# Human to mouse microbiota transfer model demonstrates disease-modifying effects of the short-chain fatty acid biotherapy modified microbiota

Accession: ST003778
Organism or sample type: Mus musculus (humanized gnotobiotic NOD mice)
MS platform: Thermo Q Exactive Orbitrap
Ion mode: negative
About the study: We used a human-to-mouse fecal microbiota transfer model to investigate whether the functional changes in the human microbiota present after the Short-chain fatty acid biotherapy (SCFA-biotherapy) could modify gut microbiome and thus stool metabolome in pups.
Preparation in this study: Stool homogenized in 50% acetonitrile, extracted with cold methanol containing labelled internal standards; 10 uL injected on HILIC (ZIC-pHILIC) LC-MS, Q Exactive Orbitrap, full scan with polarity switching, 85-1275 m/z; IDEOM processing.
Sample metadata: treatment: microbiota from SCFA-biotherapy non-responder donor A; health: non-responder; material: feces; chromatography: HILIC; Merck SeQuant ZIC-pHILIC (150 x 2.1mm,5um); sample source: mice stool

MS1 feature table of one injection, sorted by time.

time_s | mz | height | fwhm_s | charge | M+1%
718 | 425.168 | 6.5e5 | 20 | - | -
718 | 271.094 | 6.1e5 | 31 | - | -
718 | 250.039 | 4.4e5 | 12 | - | -
718 | 505.167 | 4.2e5 | 10 | - | -
718 | 168.067 | 3.0e5 | 22 | - | -
718 | 713.471 | 2.9e5 | 26 | - | -
718 | 436.146 | 2.5e5 | 23 | - | -
718 | 165.067 | 2.2e5 | 31 | - | -
719 | 214.072 | 2.4e6 | 16 | 1 | 12
719 | 209.066 | 1.2e6 | 31 | - | -
719 | 279.089 | 4.8e5 | 14 | - | -
719 | 208.061 | 3.1e5 | 27 | - | -
719 | 135.045 | 3.1e5 | 26 | - | -
719 | 236.055 | 3.0e5 | 18 | - | -
719 | 339.064 | 3.0e5 | 16 | - | -
719 | 119.050 | 3.0e5 | 16 | - | -
719 | 256.119 | 2.9e5 | 18 | - | -
720 | 308.997 | 2.8e5 | 15 | - | -
720 | 577.188 | 2.7e5 | 16 | - | -
720 | 384.130 | 2.2e5 | 7 | - | -
721 | 193.050 | 3.0e5 | 21 | - | -
721 | 308.100 | 2.2e5 | 14 | - | -
721 | 176.035 | 7.3e5 | 15 | - | -
721 | 243.026 | 5.9e5 | 12 | - | -
721 | 234.038 | 5.4e5 | 26 | - | -
721 | 298.105 | 4.2e5 | 33 | - | -
721 | 386.240 | 3.8e5 | 10 | - | -
721 | 150.056 | 2.9e5 | 27 | - | -
721 | 290.150 | 2.5e5 | 10 | - | -
722 | 289.105 | 5.6e5 | 27 | - | -
722 | 345.110 | 4.2e5 | 18 | - | -
722 | 213.077 | 4.1e5 | 29 | - | -
723 | 387.108 | 7.1e5 | 21 | - | -
723 | 178.051 | 5.8e5 | 17 | - | -
723 | 354.104 | 5.7e5 | 15 | - | -
724 | 187.061 | 7.6e5 | 25 | - | -
724 | 140.035 | 3.8e5 | 24 | - | -
724 | 247.046 | 2.2e5 | 23 | - | -
725 | 283.039 | 1.2e6 | 15 | - | -
725 | 364.124 | 3.5e5 | 21 | - | -
726 | 231.087 | 1.5e6 | 30 | - | -
726 | 211.028 | 5.9e5 | 15 | - | -
726 | 108.045 | 3.4e5 | 36 | - | -
726 | 160.040 | 3.2e5 | 25 | - | -
726 | 397.172 | 2.9e5 | 10 | - | -
726 | 494.162 | 2.9e5 | 21 | - | -
726 | 408.151 | 2.8e5 | 58 | - | -
726 | 237.088 | 2.2e5 | 28 | - | -
726 | 264.109 | 2.2e5 | 13 | - | -
727 | 204.030 | 1.4e6 | 30 | - | -
727 | 258.182 | 1.2e6 | 31 | - | -
727 | 276.109 | 8.9e5 | 42 | - | -
727 | 212.056 | 7.6e5 | 57 | - | -
727 | 225.049 | 5.3e5 | 19 | - | -
727 | 345.214 | 3.9e5 | 29 | - | -
727 | 165.056 | 3.5e5 | 85 | - | -
727 | 237.040 | 2.7e5 | 65 | - | -
727 | 298.091 | 2.4e5 | 64 | - | -
727 | 161.009 | 2.2e5 | 5 | - | -
728 | 244.046 | 1.1e6 | 15 | - | -
728 | 119.035 | 9.5e5 | 29 | - | -
728 | 149.036 | 5.2e5 | 14 | - | -
728 | 243.124 | 4.6e5 | 57 | - | -
728 | 486.183 | 3.6e5 | 15 | - | -
728 | 255.051 | 3.5e5 | 22 | - | -
728 | 353.121 | 2.8e5 | 13 | - | -
728 | 266.066 | 2.2e5 | 32 | - | -
728 | 315.070 | 2.2e5 | 42 | - | -
729 | 185.057 | 6.4e5 | 16 | - | -
729 | 149.058 | 5.2e5 | 14 | - | -
729 | 396.116 | 3.0e5 | 14 | - | -
729 | 473.149 | 2.9e5 | 28 | - | -
729 | 399.151 | 2.7e5 | 73 | - | -
729 | 130.098 | 2.6e5 | 69 | - | -
730 | 316.115 | 1.3e6 | 26 | 1 | 15
730 | 153.039 | 7.7e5 | 20 | - | -
730 | 302.088 | 6.6e5 | 24 | - | -
730 | 239.103 | 6.4e5 | 17 | - | -
730 | 347.097 | 5.6e5 | 17 | - | -
730 | 201.088 | 2.6e5 | 25 | - | -
731 | 171.028 | 1.0e6 | 19 | - | -
731 | 323.084 | 6.5e5 | 8 | - | -
731 | 338.096 | 3.2e5 | 15 | - | -
731 | 343.210 | 2.9e5 | 13 | - | -
731 | 282.098 | 2.3e5 | 17 | - | -
731 | 203.092 | 9.0e5 | 19 | - | -
731 | 179.035 | 8.1e5 | 23 | - | -
731 | 440.140 | 4.6e5 | 25 | - | -
731 | 159.030 | 4.4e5 | 22 | - | -
731 | 299.099 | 4.3e5 | 13 | - | -
732 | 128.072 | 1.2e6 | 15 | - | -
732 | 316.066 | 9.4e5 | 19 | - | -
732 | 277.117 | 6.7e5 | 15 | - | -
732 | 162.031 | 4.4e5 | 25 | - | -
732 | 211.020 | 2.7e5 | 22 | - | -
733 | 302.046 | 4.8e5 | 13 | - | -
733 | 244.094 | 4.4e5 | 20 | - | -
733 | 269.126 | 4.2e5 | 17 | - | -
733 | 222.098 | 3.1e5 | 20 | - | -
733 | 252.049 | 2.7e5 | 57 | - | -
733 | 338.048 | 2.7e5 | 12 | - | -
734 | 333.146 | 8.3e5 | 15 | 1 | 29
734 | 240.099 | 5.1e5 | 39 | - | -
734 | 145.062 | 5.0e5 | 22 | - | -
734 | 395.120 | 4.3e5 | 15 | - | -
734 | 353.146 | 3.4e5 | 36 | - | -
734 | 218.994 | 3.1e5 | 15 | - | -
734 | 233.028 | 2.9e5 | 19 | - | -
734 | 111.020 | 2.3e5 | 20 | - | -
735 | 204.051 | 5.1e5 | 28 | - | -
735 | 372.224 | 4.1e5 | 33 | - | -
735 | 124.002 | 2.8e5 | 102 | - | -
735 | 149.062 | 2.5e5 | 6 | - | -
736 | 409.042 | 9.8e5 | 57 | - | -
736 | 337.095 | 4.8e5 | 19 | - | -
736 | 240.087 | 4.5e5 | 51 | - | -
736 | 358.150 | 3.6e5 | 30 | - | -
736 | 372.025 | 2.9e5 | 16 | - | -
736 | 515.198 | 2.7e5 | 74 | - | -
736 | 361.161 | 2.5e5 | 6 | - | -
736 | 373.208 | 2.5e5 | 29 | - | -
736 | 234.062 | 2.2e5 | 11 | - | -
736 | 569.113 | 2.2e5 | 10 | - | -
737 | 205.083 | 5.9e5 | 30 | - | -
737 | 198.077 | 4.0e5 | 40 | - | -
737 | 315.120 | 3.5e5 | 50 | - | -
737 | 389.167 | 3.5e5 | 19 | - | -
737 | 268.013 | 3.0e5 | 16 | - | -
737 | 197.056 | 2.2e5 | 7 | - | -
738 | 239.115 | 8.7e5 | 17 | - | -
738 | 170.046 | 3.3e5 | 53 | - | -
739 | 393.103 | 2.4e5 | 23 | - | -
739 | 233.077 | 2.4e5 | 15 | - | -
739 | 287.138 | 2.2e5 | 11 | - | -
740 | 381.028 | 7.0e5 | 17 | - | -
740 | 309.061 | 4.1e5 | 15 | - | -
740 | 293.069 | 3.7e5 | 13 | - | -
740 | 316.042 | 2.6e5 | 41 | - | -
740 | 219.031 | 2.5e5 | 5 | - | -
740 | 356.098 | 2.3e5 | 11 | - | -
741 | 304.041 | 5.5e5 | 25 | - | -
741 | 134.047 | 3.2e5 | 24 | - | -
741 | 181.018 | 3.1e5 | 15 | - | -
741 | 188.093 | 2.6e5 | 26 | - | -
741 | 468.171 | 2.4e5 | 14 | - | -
741 | 275.077 | 2.4e6 | 21 | 1 | 13
741 | 160.061 | 1.6e6 | 27 | - | -
741 | 255.071 | 1.2e6 | 34 | - | -
741 | 418.146 | 5.6e5 | 23 | - | -
741 | 383.025 | 4.2e5 | 26 | - | -
741 | 262.031 | 3.7e5 | 20 | - | -
741 | 470.151 | 3.6e5 | 16 | - | -
741 | 325.141 | 3.4e5 | 19 | - | -
741 | 219.175 | 3.1e5 | 172 | - | -
741 | 739.496 | 2.8e5 | 9 | - | -
741 | 185.093 | 2.6e5 | 26 | - | -
741 | 713.472 | 2.3e5 | 15 | - | -
741 | 228.957 | 2.2e5 | 48 | - | -
742 | 272.125 | 1.0e6 | 15 | - | -
742 | 290.115 | 7.5e5 | 20 | - | -
742 | 210.077 | 6.6e5 | 25 | - | -
742 | 106.023 | 5.5e5 | 16 | - | -
742 | 513.328 | 4.3e5 | 36 | - | -
742 | 243.099 | 3.8e5 | 59 | - | -
742 | 428.140 | 3.5e5 | 21 | - | -
742 | 387.225 | 3.3e5 | 27 | - | -
742 | 385.024 | 2.8e5 | 24 | - | -
742 | 246.109 | 2.3e5 | 39 | - | -
742 | 157.087 | 2.3e5 | 12 | - | -
742 | 450.161 | 2.2e5 | 46 | - | -
743 | 122.085 | 1.5e6 | 16 | - | -
743 | 290.054 | 1.1e6 | 22 | - | -
743 | 150.017 | 9.6e5 | 27 | - | -
743 | 332.147 | 2.8e5 | 67 | - | -
743 | 103.040 | 2.3e5 | 32 | - | -
744 | 282.059 | 1.2e6 | 24 | - | -
744 | 290.142 | 8.5e5 | 15 | - | -
744 | 290.025 | 5.4e5 | 12 | - | -
744 | 396.052 | 5.4e5 | 19 | - | -
744 | 387.141 | 5.1e5 | 23 | - | -
744 | 418.034 | 2.8e5 | 26 | - | -
744 | 261.098 | 2.7e5 | 37 | - | -
745 | 581.183 | 1.4e6 | 18 | - | -
745 | 398.132 | 8.8e5 | 16 | - | -
745 | 603.165 | 6.8e5 | 16 | 1 | 41
745 | 306.021 | 4.0e5 | 27 | - | -
745 | 273.145 | 3.1e5 | 16 | - | -
745 | 326.023 | 3.1e5 | 16 | - | -
746 | 94.981 | 1.9e6 | 96 | - | -
746 | 334.052 | 9.9e5 | 21 | 1 | 32
746 | 290.044 | 6.5e5 | 26 | - | -
746 | 458.153 | 3.6e5 | 16 | - | -
746 | 605.178 | 3.0e5 | 14 | - | -
746 | 209.012 | 2.8e5 | 31 | - | -
746 | 278.125 | 2.7e5 | 16 | - | -
746 | 238.082 | 2.3e5 | 23 | - | -
747 | 216.099 | 2.2e6 | 18 | 1 | 9
747 | 152.986 | 8.1e5 | 12 | - | -
747 | 187.109 | 7.3e5 | 16 | - | -
747 | 507.194 | 5.9e5 | 14 | 1 | 33
747 | 397.161 | 3.6e5 | 30 | - | -
747 | 276.050 | 3.6e5 | 21 | - | -
747 | 283.067 | 3.4e5 | 16 | - | -
747 | 414.140 | 3.0e5 | 7 | - | -
747 | 342.132 | 2.4e5 | 12 | - | -
747 | 264.109 | 2.2e5 | 19 | - | -
748 | 320.099 | 9.7e5 | 43 | - | -
748 | 244.020 | 9.5e5 | 29 | - | -
748 | 233.103 | 8.4e5 | 46 | - | -
748 | 150.042 | 5.7e5 | 18 | - | -
748 | 582.186 | 3.7e5 | 19 | - | -
748 | 352.064 | 3.1e5 | 27 | - | -
748 | 285.992 | 2.3e5 | 17 | - | -
749 | 202.036 | 6.8e5 | 13 | - | -
749 | 401.167 | 3.4e5 | 65 | - | -
749 | 346.113 | 3.0e5 | 5 | - | -
749 | 332.111 | 2.8e5 | 12 | - | -
749 | 267.090 | 2.5e5 | 29 | - | -
749 | 467.139 | 2.5e5 | 39 | - | -
749 | 356.098 | 2.5e5 | 14 | - | -
749 | 238.108 | 2.4e5 | 19 | - | -
749 | 261.109 | 2.4e5 | 42 | - | -
749 | 258.109 | 2.4e5 | 31 | - | -
749 | 101.989 | 2.3e5 | 15 | - | -
750 | 136.088 | 9.8e5 | 20 | - | -
750 | 264.060 | 7.5e5 | 16 | - | -
750 | 355.162 | 3.3e5 | 22 | - | -
750 | 240.051 | 2.4e5 | 11 | - | -
751 | 180.078 | 1.9e6 | 22 | - | -
751 | 242.114 | 6.4e5 | 16 | - | -
751 | 294.060 | 4.1e5 | 25 | - | -
752 | 200.068 | 2.5e6 | 19 | - | -
752 | 361.126 | 1.2e6 | 42 | 1 | 23
752 | 341.147 | 8.7e5 | 18 | - | -
752 | 185.012 | 6.5e5 | 12 | - | -
752 | 249.005 | 6.2e5 | 16 | - | -
752 | 583.197 | 5.1e5 | 21 | - | -
752 | 614.192 | 5.1e5 | 26 | - | -
752 | 155.035 | 5.1e5 | 19 | - | -
752 | 220.073 | 4.1e5 | 23 | - | -
752 | 227.067 | 3.8e5 | 24 | - | -
752 | 192.981 | 3.5e5 | 15 | - | -
752 | 379.124 | 3.2e5 | 62 | - | -
752 | 197.056 | 3.1e5 | 19 | - | -
752 | 272.922 | 3.0e5 | 68 | - | -
752 | 256.119 | 2.7e5 | 20 | - | -
752 | 223.028 | 2.3e5 | 16 | - | -
752 | 140.978 | 1.6e6 | 109 | - | -
752 | 278.088 | 1.4e6 | 31 | - | -
752 | 336.068 | 6.2e5 | 17 | - | -
752 | 165.067 | 3.1e5 | 29 | - | -
752 | 281.066 | 3.0e5 | 15 | - | -
752 | 553.188 | 2.7e5 | 11 | - | -
752 | 382.139 | 2.6e5 | 14 | - | -
752 | 430.133 | 2.3e5 | 12 | - | -
753 | 314.086 | 2.2e6 | 25 | 1 | 17
753 | 242.067 | 9.7e5 | 66 | - | -
753 | 594.215 | 7.4e5 | 18 | 1 | 50
753 | 304.049 | 3.4e5 | 11 | - | -
753 | 585.122 | 3.3e5 | 23 | - | -
753 | 242.053 | 3.2e5 | 25 | - | -
753 | 123.056 | 3.0e5 | 21 | - | -
753 | 417.130 | 2.6e5 | 18 | - | -
753 | 174.041 | 2.5e5 | 24 | - | -
753 | 369.129 | 2.5e5 | 33 | - | -
753 | 171.066 | 2.4e5 | 46 | - | -
754 | 563.140 | 2.5e6 | 23 | 1 | 30
754 | 165.077 | 1.7e6 | 16 | - | -
754 | 228.099 | 7.6e5 | 20 | - | -
754 | 322.101 | 5.4e5 | 15 | - | -
754 | 158.082 | 4.4e5 | 25 | - | -
754 | 206.997 | 3.3e5 | 13 | - | -
754 | 261.087 | 3.2e5 | 25 | - | -
755 | 137.036 | 5.4e5 | 27 | - | -
755 | 132.030 | 4.9e5 | 18 | - | -
755 | 191.020 | 4.5e5 | 15 | - | -
755 | 275.023 | 3.0e5 | 17 | - | -
755 | 171.078 | 2.6e5 | 23 | - | -
756 | 175.072 | 6.6e5 | 26 | - | -
756 | 202.060 | 4.6e5 | 25 | - | -
757 | 381.139 | 1.1e6 | 20 | - | -
757 | 223.043 | 8.8e5 | 27 | - | -
757 | 389.106 | 8.2e5 | 27 | 1 | 27
757 | 345.079 | 6.4e5 | 38 | - | -
757 | 343.162 | 3.6e5 | 13 | - | -
757 | 428.177 | 3.2e5 | 21 | - | -
757 | 565.145 | 2.6e5 | 24 | - | -
758 | 448.108 | 1.3e6 | 21 | - | -
758 | 368.128 | 1.1e6 | 32 | - | -
758 | 233.067 | 8.8e5 | 42 | - | -
758 | 220.083 | 7.1e5 | 26 | - | -
758 | 159.041 | 4.8e5 | 20 | - | -
758 | 234.098 | 4.5e5 | 13 | - | -
758 | 229.028 | 3.6e5 | 16 | - | -
758 | 304.123 | 3.1e5 | 26 | - | -
758 | 144.030 | 2.9e5 | 30 | - | -
758 | 387.152 | 2.8e5 | 26 | - | -
758 | 281.126 | 2.5e5 | 15 | - | -
758 | 223.061 | 2.2e5 | 34 | - | -
759 | 213.088 | 8.2e5 | 30 | - | -
759 | 201.077 | 6.7e5 | 19 | - | -
759 | 391.136 | 6.6e5 | 24 | - | -
759 | 365.135 | 5.0e5 | 21 | - | -
759 | 333.028 | 4.1e5 | 21 | - | -
759 | 403.122 | 2.9e5 | 19 | - | -
759 | 155.002 | 2.8e5 | 12 | - | -
759 | 136.051 | 2.5e5 | 10 | - | -
760 | 282.084 | 1.2e6 | 17 | - | -
760 | 258.098 | 8.0e5 | 51 | - | -
760 | 120.070 | 7.9e5 | 15 | - | -
760 | 257.078 | 7.2e5 | 35 | - | -
760 | 276.139 | 4.5e5 | 15 | - | -
760 | 278.046 | 3.5e5 | 9 | - | -
760 | 287.125 | 3.4e5 | 23 | - | -
760 | 366.115 | 2.6e5 | 16 | - | -
760 | 379.150 | 2.5e5 | 23 | - | -
761 | 337.114 | 2.3e6 | 29 | - | -
761 | 271.130 | 2.0e6 | 16 | 1 | 14
761 | 268.083 | 1.1e6 | 33 | - | -
761 | 266.078 | 5.1e5 | 40 | - | -
761 | 160.098 | 3.6e5 | 12 | - | -
761 | 385.161 | 2.7e5 | 46 | - | -
761 | 341.089 | 2.6e5 | 33 | - | -
761 | 319.102 | 2.4e5 | 10 | - | -
761 | 173.045 | 2.2e5 | 35 | - | -
762 | 175.061 | 1.9e6 | 26 | - | -
762 | 427.129 | 1.3e6 | 22 | - | -
762 | 330.061 | 7.4e5 | 18 | - | -
762 | 228.062 | 6.4e5 | 15 | - | -
762 | 287.053 | 6.1e5 | 17 | - | -
762 | 252.088 | 5.6e5 | 26 | - | -
762 | 168.078 | 5.1e5 | 16 | - | -
762 | 218.103 | 4.5e5 | 19 | - | -
762 | 297.120 | 3.9e5 | 31 | - | -
762 | 130.051 | 3.4e5 | 36 | - | -
762 | 215.033 | 3.3e5 | 39 | - | -
762 | 511.252 | 3.2e5 | 21 | - | -
762 | 182.013 | 2.6e5 | 14 | - | -
762 | 160.040 | 2.4e5 | 17 | - | -
762 | 348.113 | 2.2e5 | 17 | - | -
762 | 303.120 | 2.2e6 | 32 | - | -
762 | 273.109 | 1.3e6 | 58 | - | -
762 | 339.096 | 5.9e5 | 23 | - | -
762 | 298.105 | 3.6e5 | 30 | - | -
762 | 127.040 | 2.2e5 | 38 | - | -
763 | 151.061 | 1.0e6 | 15 | - | -
763 | 196.073 | 7.4e5 | 25 | - | -
763 | 343.103 | 7.1e5 | 31 | - | -
763 | 245.043 | 5.1e5 | 19 | - | -
764 | 347.111 | 1.1e6 | 29 | - | -
764 | 325.101 | 8.0e5 | 21 | - | -
764 | 288.072 | 4.1e5 | 41 | - | -
764 | 431.024 | 3.1e5 | 50 | - | -
764 | 179.075 | 2.3e5 | 15 | - | -
764 | 253.082 | 2.2e5 | 22 | - | -
765 | 206.950 | 1.8e6 | 87 | - | -
765 | 154.062 | 7.9e5 | 20 | - | -
765 | 283.094 | 4.4e5 | 17 | - | -
765 | 89.024 | 4.2e5 | 27 | - | -
765 | 339.072 | 4.0e5 | 22 | - | -
765 | 218.054 | 3.1e5 | 21 | - | -
765 | 255.099 | 2.9e5 | 26 | - | -
765 | 225.050 | 2.6e5 | 23 | - | -
765 | 382.140 | 2.2e5 | 13 | - | -
766 | 191.056 | 1.6e6 | 31 | - | -
766 | 281.088 | 6.4e5 | 28 | - | -
766 | 156.078 | 5.5e5 | 17 | - | -
766 | 373.125 | 4.3e5 | 20 | - | -
766 | 152.083 | 4.0e5 | 21 | - | -
766 | 338.117 | 3.5e5 | 26 | - | -
766 | 286.189 | 3.0e5 | 22 | - | -
766 | 321.066 | 2.7e5 | 16 | - | -
767 | 194.043 | 1.2e6 | 28 | - | -
767 | 299.088 | 4.8e5 | 19 | - | -
768 | 178.072 | 2.1e6 | 17 | - | -
768 | 94.981 | 1.8e6 | 26 | - | -
768 | 122.025 | 1.2e6 | 17 | - | -
768 | 145.984 | 4.6e5 | 91 | - | -
768 | 220.028 | 3.5e5 | 18 | - | -
768 | 355.151 | 2.9e5 | 17 | - | -
769 | 311.077 | 2.5e5 | 22 | - | -
770 | 232.083 | 1.2e6 | 71 | - | -
770 | 275.090 | 5.5e5 | 27 | - | -
770 | 246.061 | 3.8e5 | 20 | - | -
771 | 228.932 | 2.4e6 | 90 | - | -
771 | 296.100 | 4.8e5 | 21 | - | -
771 | 295.067 | 4.0e5 | 28 | - | -
771 | 118.051 | 3.9e5 | 15 | - | -
771 | 85.029 | 2.3e5 | 26 | - | -
772 | 193.072 | 7.9e5 | 25 | - | -
772 | 224.067 | 3.3e5 | 13 | - | -
772 | 306.058 | 3.2e5 | 29 | - | -
772 | 221.013 | 2.4e5 | 19 | - | -
772 | 515.327 | 2.2e5 | 80 | - | -
772 | 184.098 | 2.2e5 | 12 | - | -
772 | 190.072 | 1.5e6 | 23 | - | -
772 | 167.013 | 8.3e5 | 14 | - | -
772 | 405.071 | 7.1e5 | 101 | - | -
772 | 315.204 | 5.0e5 | 37 | - | -
772 | 328.102 | 3.5e5 | 49 | - | -
